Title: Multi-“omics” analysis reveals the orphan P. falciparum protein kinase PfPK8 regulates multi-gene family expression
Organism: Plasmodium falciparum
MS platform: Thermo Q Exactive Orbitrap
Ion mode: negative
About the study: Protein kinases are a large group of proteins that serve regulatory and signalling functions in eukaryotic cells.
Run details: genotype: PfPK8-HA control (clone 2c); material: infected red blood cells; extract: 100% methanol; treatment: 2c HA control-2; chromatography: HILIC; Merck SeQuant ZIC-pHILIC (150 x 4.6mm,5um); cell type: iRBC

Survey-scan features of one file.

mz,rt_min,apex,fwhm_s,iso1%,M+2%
177.034,14.09,1.4e5,9,-,-
371.985,14.09,8.5e4,6,-,-
87.056,14.09,7.2e4,13,-,-
129.541,14.09,4.7e4,9,-,-
288.066,14.11,3.8e5,14,-,-
1252.300,14.11,9.2e4,6,82,-
254.079,14.12,3.6e5,14,10,-
211.076,14.12,1.6e5,14,-,-
185.112,14.12,1.2e5,107,-,-
1227.325,14.12,1.0e5,6,43,-
179.047,14.12,1.0e5,12,-,-
310.076,14.12,9.6e4,10,-,-
306.134,14.14,4.3e5,17,-,-
920.244,14.14,2.9e5,10,54,33
243.614,14.14,8.9e4,13,-,-
1251.800,14.16,8.7e4,7,87,-
336.167,14.16,8.1e4,7,-,-
337.044,14.17,1.7e5,12,-,-
142.051,14.17,5.7e4,8,-,-
459.257,14.19,3.7e5,17,30,-
306.007,14.19,1.6e5,5,-,-
689.185,14.19,9.9e4,8,-,-
404.047,14.19,9.0e4,8,-,-
363.098,14.19,8.4e4,9,-,-
651.115,14.19,8.2e4,10,-,-
942.225,14.19,7.8e4,11,-,-
1073.784,14.19,6.6e4,4,-,-
605.152,14.19,5.4e4,9,-,-
635.142,14.20,3.9e5,12,29,-
842.166,14.20,2.9e5,12,47,8
1085.273,14.20,1.7e5,9,77,30
473.110,14.20,1.5e5,9,-,-
302.100,14.20,1.4e5,12,-,-
1134.212,14.20,1.2e5,8,43,-
984.583,14.20,6.1e4,9,84,-
265.148,14.20,4.9e4,27,-,-
418.069,14.22,2.4e5,9,14,-
180.059,14.22,1.6e5,16,-,-
193.035,14.22,1.5e5,11,-,-
400.031,14.22,1.1e5,11,-,-
796.227,14.22,7.3e4,8,-,-
656.635,14.22,7.2e4,9,-,-
533.106,14.23,4.7e5,10,23,-
478.090,14.23,1.2e5,11,-,-
508.121,14.23,1.1e5,8,-,-
657.128,14.23,8.2e4,6,-,-
758.413,14.23,6.3e4,9,-,-
468.130,14.25,1.4e5,11,-,-
344.032,14.25,1.3e5,14,-,-
391.136,14.25,1.1e5,10,-,-
311.168,14.25,8.3e4,17,-,-
152.002,14.25,7.2e4,7,-,-
559.236,14.25,5.7e4,9,-,-
114.028,14.25,4.9e4,14,-,-
213.017,14.25,4.9e4,9,-,-
110.985,14.27,3.6e5,10,-,-
359.119,14.27,3.2e5,9,-,-
112.993,14.27,2.3e5,21,-,-
943.218,14.27,1.3e5,9,48,-
417.162,14.27,1.0e5,10,-,-
428.179,14.27,9.9e4,14,-,-
341.120,14.27,9.6e4,9,-,-
225.061,14.27,9.5e4,12,-,-
563.321,14.27,8.9e4,8,-,-
517.110,14.27,7.9e4,9,-,-
103.015,14.27,7.0e4,9,-,-
95.014,14.27,6.5e4,14,-,-
351.070,14.27,5.8e4,6,-,-
277.033,14.27,5.5e4,7,-,-
191.020,14.27,5.0e4,15,-,-
517.164,14.27,4.9e4,9,-,-
161.057,14.28,4.1e5,9,-,-
310.114,14.28,1.9e5,8,-,-
274.105,14.28,1.7e5,9,-,-
149.045,14.28,1.3e5,14,-,-
87.008,14.28,1.0e5,13,-,-
389.132,14.28,1.0e5,9,-,-
800.170,14.28,9.7e4,8,-,-
831.232,14.28,7.7e4,6,-,-
141.017,14.28,7.2e4,7,-,-
85.029,14.28,7.1e4,13,-,-
367.105,14.28,6.5e4,7,-,-
602.163,14.28,6.0e4,5,-,-
242.052,14.30,2.8e5,13,-,-
250.093,14.30,9.4e4,10,-,-
193.072,14.30,8.8e4,15,-,-
103.999,14.30,7.2e4,12,-,-
99.045,14.30,6.9e4,7,-,-
294.179,14.30,6.0e4,30,-,-
583.098,14.30,5.0e4,7,-,-
298.114,14.31,3.7e5,9,14,-
401.015,14.31,3.7e5,10,14,-
112.977,14.31,2.2e5,10,-,-
348.092,14.31,1.8e5,9,-,-
166.023,14.31,1.3e5,46,-,-
312.094,14.31,1.2e5,9,-,-
258.038,14.31,8.8e4,8,-,-
489.304,14.31,7.8e4,9,-,-
329.062,14.31,7.3e4,13,-,-
299.073,14.31,6.8e4,5,-,-
200.174,14.31,5.0e4,20,-,-
273.073,14.33,1.7e5,9,-,-
640.141,14.33,1.5e5,7,-,-
489.143,14.33,1.3e5,13,-,-
165.040,14.33,8.8e4,12,-,-
364.065,14.33,7.2e4,4,-,-
134.865,14.33,6.7e4,8,-,-
228.064,14.33,6.2e4,12,-,-
258.134,14.33,5.5e4,29,-,-
221.155,14.33,4.7e4,6,-,-
121.029,14.34,3.1e5,124,-,-
174.041,14.34,2.2e5,10,-,-
497.093,14.34,1.2e5,7,-,-
741.501,14.34,7.6e4,9,-,-
488.309,14.34,7.3e4,13,-,-
297.022,14.34,7.2e4,9,-,-
242.079,14.34,6.7e4,19,-,-
483.320,14.34,6.2e4,12,-,-
597.387,14.34,5.8e4,22,-,-
116.928,14.34,5.8e4,9,-,-
343.125,14.34,5.4e4,9,-,-
157.087,14.34,5.3e4,14,-,-
338.067,14.34,5.1e4,7,-,-
563.180,14.36,1.7e5,10,15,-
197.022,14.36,7.9e4,9,-,-
863.567,14.36,7.6e4,10,-,-
242.187,14.36,6.8e4,12,-,-
317.085,14.36,6.7e4,17,-,-
253.217,14.36,5.2e4,14,-,-
475.111,14.38,2.1e5,11,25,-
184.002,14.38,1.0e5,20,-,-
498.146,14.38,8.5e4,9,-,-
491.083,14.38,8.4e4,7,-,-
386.131,14.38,6.3e4,10,-,-
228.124,14.38,5.5e4,12,-,-
372.103,14.38,5.3e4,12,-,-
483.184,14.38,5.3e4,9,-,-
314.136,14.39,4.0e5,11,18,-
256.096,14.39,1.7e5,11,-,-
386.238,14.39,1.6e5,30,-,-
600.389,14.39,9.2e4,10,-,-
357.134,14.41,2.2e5,16,-,-
572.183,14.41,1.6e5,8,-,-
132.868,14.41,1.1e5,5,-,-
826.558,14.41,9.4e4,16,-,-
146.075,14.41,6.9e4,14,-,-
316.070,14.41,5.4e4,13,-,-
571.237,14.42,1.4e5,13,-,-
237.091,14.42,1.2e5,6,-,-
245.971,14.42,1.2e5,4,-,-
183.971,14.42,9.1e4,8,-,-
788.547,14.42,7.1e4,14,-,-
329.112,14.44,3.8e5,17,10,-
476.165,14.44,2.0e5,13,-,-
350.121,14.44,1.6e5,10,-,-
325.184,14.46,7.4e4,18,-,-
500.088,14.46,7.2e4,9,-,-
193.051,14.46,7.1e4,9,-,-
462.121,14.46,7.1e4,11,-,-
337.064,14.47,2.4e5,17,-,-
370.235,14.47,1.5e5,32,-,-
129.019,14.47,1.5e5,15,-,-
375.116,14.47,1.1e5,9,-,-
504.196,14.47,1.1e5,6,-,-
204.071,14.47,7.4e4,6,-,-
281.249,14.49,1.5e5,72,28,-
171.103,14.49,1.3e5,109,-,-
430.160,14.49,1.3e5,13,-,-
317.067,14.49,7.1e4,11,-,-
554.180,14.49,6.3e4,10,-,-
316.085,14.50,3.4e5,13,-,-
570.083,14.50,2.4e5,11,-,-
112.994,14.50,2.2e5,13,-,-
128.045,14.50,1.5e5,11,-,-
260.088,14.50,1.4e5,9,-,-
484.114,14.50,9.5e4,7,-,-
112.977,14.52,2.3e5,22,-,-
217.083,14.52,2.2e5,12,-,-
269.076,14.52,2.0e5,12,-,-
288.084,14.52,1.9e5,9,-,-
301.966,14.52,1.8e5,11,-,-
495.195,14.52,1.5e5,9,-,-
308.099,14.52,9.9e4,10,-,-
353.037,14.52,9.8e4,10,-,-
592.066,14.52,7.9e4,10,-,-
517.176,14.52,6.8e4,7,-,-
529.189,14.52,5.6e4,9,-,-
188.068,14.54,4.5e5,11,-,-
371.219,14.54,4.5e5,35,22,-
94.980,14.54,3.6e5,43,-,-
416.130,14.54,2.4e5,11,-,-
202.036,14.54,1.0e5,9,-,-
244.023,14.54,9.4e4,18,-,-
171.041,14.54,9.1e4,10,-,-
576.160,14.54,7.5e4,7,-,-
149.054,14.54,6.1e4,12,-,-
269.249,14.54,5.7e4,17,-,-
130.062,14.55,1.8e5,10,-,-
558.064,14.55,1.6e5,10,-,-
432.100,14.55,8.6e4,8,-,-
483.185,14.55,8.3e4,17,-,-
438.110,14.55,7.5e4,9,-,-
211.145,14.55,6.5e4,22,-,-
132.868,14.55,6.4e4,12,-,-
453.103,14.57,1.7e5,9,-,-
429.059,14.57,9.5e4,15,-,-
441.041,14.57,7.3e4,12,-,-
186.026,14.57,5.8e4,17,-,-
185.093,14.57,5.7e4,11,-,-
925.602,14.57,5.0e4,8,-,-
487.100,14.57,4.7e4,5,-,-
304.061,14.58,1.4e5,11,-,-
230.086,14.58,1.2e5,14,-,-
226.164,14.58,8.4e4,5,-,-
269.089,14.58,7.6e4,13,-,-
475.084,14.58,7.2e4,5,-,-
457.169,14.58,6.4e4,10,-,-
318.059,14.60,3.5e5,8,-,-
348.092,14.60,2.3e5,7,-,-
146.024,14.60,1.3e5,6,-,-
340.042,14.60,1.2e5,7,-,-
279.083,14.60,8.6e4,6,-,-
323.098,14.60,8.2e4,5,-,-
272.054,14.60,7.5e4,8,-,-
189.052,14.60,7.4e4,6,-,-
554.149,14.60,6.0e4,5,-,-
871.573,14.60,6.0e4,5,-,-
364.065,14.60,5.8e4,4,-,-
489.304,14.60,5.3e4,8,-,-
810.535,14.62,3.6e5,9,47,15
486.114,14.62,1.0e5,6,-,-
645.401,14.62,8.6e4,6,-,-
116.960,14.62,5.2e4,15,-,-
215.033,14.63,4.1e5,11,-,-
419.107,14.63,2.2e5,7,-,-
217.030,14.63,1.9e5,9,-,-
478.091,14.63,1.6e5,7,-,-
267.072,14.63,9.3e4,9,-,-
141.017,14.63,7.3e4,6,-,-
317.039,14.63,7.2e4,5,-,-
116.929,14.63,5.9e4,12,-,-
543.279,14.63,5.3e4,6,-,-
334.126,14.65,1.6e5,9,-,-
623.343,14.65,1.2e5,8,-,-
343.118,14.65,9.2e4,7,-,-
115.040,14.65,8.6e4,24,-,-
849.512,14.65,8.5e4,5,-,-
373.128,14.65,6.9e4,6,-,-
478.062,14.65,6.7e4,6,-,-
321.087,14.65,5.9e4,10,-,-
518.273,14.65,5.4e4,9,-,-
176.044,14.65,5.1e4,4,-,-
173.082,14.65,4.7e4,11,-,-
193.065,14.66,4.1e5,12,10,-
154.012,14.66,3.4e5,11,-,-
326.026,14.66,3.0e5,7,-,-
259.057,14.66,1.1e5,9,-,-
439.087,14.66,1.0e5,8,-,-
85.029,14.66,8.6e4,14,-,-
334.077,14.66,8.2e4,7,-,-
628.056,14.66,7.5e4,6,-,-
283.105,14.66,6.4e4,9,-,-
248.983,14.66,6.3e4,6,-,-
164.072,14.66,6.2e4,15,-,-
365.002,14.66,6.0e4,5,-,-
341.999,14.66,5.5e4,5,-,-
132.071,14.66,5.3e4,5,-,-
589.178,14.66,4.9e4,6,-,-
143.035,14.68,4.7e5,17,-,-
359.119,14.68,3.8e5,11,16,-
343.020,14.68,3.5e5,6,-,-
326.077,14.68,1.3e5,7,-,-
303.023,14.68,1.2e5,5,-,-
95.014,14.68,7.6e4,9,-,-
517.141,14.68,7.4e4,8,-,-
96.960,14.68,7.2e4,22,-,-
125.024,14.68,6.9e4,6,-,-
169.986,14.68,6.3e4,8,-,-
155.059,14.68,5.8e4,29,-,-
470.115,14.68,5.7e4,6,-,-
132.014,14.70,4.4e5,8,-,-
131.035,14.70,2.4e5,43,-,-
149.046,14.70,1.6e5,14,-,-
495.043,14.70,1.4e5,7,-,-
309.082,14.70,9.6e4,7,-,-
542.185,14.70,6.0e4,9,-,-
526.087,14.70,5.4e4,5,-,-
487.110,14.71,3.7e5,8,15,-
354.072,14.71,3.0e5,11,-,-
265.068,14.71,2.6e5,10,-,-
496.241,14.71,2.5e5,13,27,-
133.028,14.71,2.5e5,14,-,-
495.159,14.71,1.7e5,7,-,-
87.008,14.71,1.1e5,12,-,-
225.062,14.71,1.0e5,12,-,-
653.182,14.71,7.6e4,6,-,-
600.229,14.71,6.2e4,7,-,-
509.092,14.71,5.8e4,5,-,-
534.137,14.71,4.7e4,6,-,-
448.134,14.73,4.1e5,8,24,-
428.215,14.73,2.6e5,14,28,-
670.175,14.73,1.2e5,6,-,-
811.263,14.73,1.0e5,7,-,-
790.145,14.73,7.5e4,8,-,-
850.238,14.73,6.1e4,4,-,-
470.166,14.73,6.0e4,6,-,-
631.200,14.74,3.7e5,7,17,-
229.012,14.74,3.2e5,14,-,-
114.020,14.74,2.8e5,14,-,-
678.226,14.74,2.5e5,9,22,-
814.267,14.74,1.8e5,7,-,-
233.155,14.74,1.5e5,292,-,-
858.291,14.74,7.5e4,5,-,-
170.986,14.74,7.3e4,10,-,-
503.092,14.74,5.5e4,6,-,-
362.122,14.76,4.4e5,11,7,-
132.047,14.76,3.0e5,11,-,-
639.132,14.76,1.1e5,10,-,-
117.010,14.76,9.3e4,5,-,-
154.049,14.76,7.7e4,7,-,-
994.330,14.76,6.8e4,6,-,-
456.066,14.77,1.8e5,8,-,-
725.251,14.77,1.7e5,8,39,-
208.078,14.77,1.1e5,14,-,-
337.078,14.77,7.5e4,8,-,-
681.228,14.79,2.7e5,10,23,-
789.141,14.79,2.7e5,13,-,-
545.188,14.79,2.0e5,9,26,-
861.291,14.79,1.8e5,8,34,-
242.080,14.79,1.7e5,10,-,-
154.028,14.79,1.4e5,12,-,-
972.208,14.79,1.1e5,11,-,-
822.198,14.79,1.0e5,8,-,-
1044.357,14.79,7.3e4,6,-,-
99.009,14.79,7.3e4,11,-,-
908.320,14.79,7.0e4,7,-,-
997.331,14.79,6.4e4,5,-,-
244.032,14.81,3.5e5,15,-,-
96.963,14.81,2.0e5,7,-,-
182.042,14.81,1.8e5,12,-,-
322.988,14.81,1.5e5,15,-,-
254.080,14.81,1.2e5,12,-,-
218.103,14.81,1.1e5,11,-,-
498.163,14.81,6.8e4,8,-,-
148.531,14.82,3.3e5,12,-,-
728.254,14.82,2.4e5,8,33,-
609.087,14.82,1.7e5,12,-,-
226.048,14.82,1.7e5,12,-,-
911.322,14.82,1.2e5,5,-,-
1005.268,14.82,6.0e4,8,-,-
103.004,14.82,6.0e4,3,-,-
175.025,14.82,5.5e4,10,-,-
337.128,14.84,3.4e5,15,10,-
864.295,14.84,1.6e5,7,-,-
218.035,14.84,1.2e5,7,-,-
914.323,14.84,7.0e4,8,-,-
1094.389,14.84,6.4e4,5,-,-
1155.272,14.84,6.0e4,8,-,-
95.961,14.85,4.5e5,13,-,-
280.022,14.85,2.9e5,11,-,-
731.257,14.85,2.4e5,8,13,-
123.993,14.85,2.2e5,12,-,-
481.136,14.85,1.6e5,12,-,-
346.056,14.85,1.6e5,13,-,-
129.019,14.85,1.3e5,15,-,-
411.130,14.85,1.1e5,6,-,-
296.052,14.85,9.3e4,10,-,-
610.192,14.85,9.1e4,8,-,-
161.011,14.85,8.6e4,7,-,-
199.109,14.85,7.7e4,10,-,-
1052.291,14.85,7.3e4,7,-,-
1055.295,14.85,7.2e4,10,-,-
869.224,14.85,6.2e4,7,-,-
220.032,14.85,5.4e4,7,-,-
244.025,14.87,2.7e5,14,-,-
98.974,14.87,1.1e5,12,-,-
647.065,14.87,7.7e4,10,-,-
449.107,14.87,6.9e4,7,-,-
96.963,14.89,2.3e5,7,-,-
874.326,14.89,8.3e4,7,-,-
96.980,14.89,8.3e4,10,-,-
792.155,14.89,6.3e4,16,-,-
118.051,14.89,6.0e4,8,-,-
281.039,14.89,6.0e4,6,-,-
180.952,14.89,5.2e4,14,-,-
689.161,14.90,2.9e5,11,-,-
877.326,14.90,1.9e5,8,47,-
303.049,14.90,1.0e5,14,-,-
1060.392,14.90,9.8e4,6,-,-
244.017,14.90,5.6e4,11,-,-
325.125,14.92,4.5e5,10,14,-
872.227,14.92,1.4e5,12,44,-
488.310,14.92,1.1e5,12,-,-
219.175,14.92,1.0e5,64,-,-
691.258,14.92,6.7e4,7,-,-
363.098,14.92,6.2e4,7,-,-
185.082,14.92,4.8e4,21,-,-
112.993,14.93,2.3e5,28,-,-
840.329,14.93,1.5e5,8,-,-
585.074,14.93,1.2e5,10,-,-
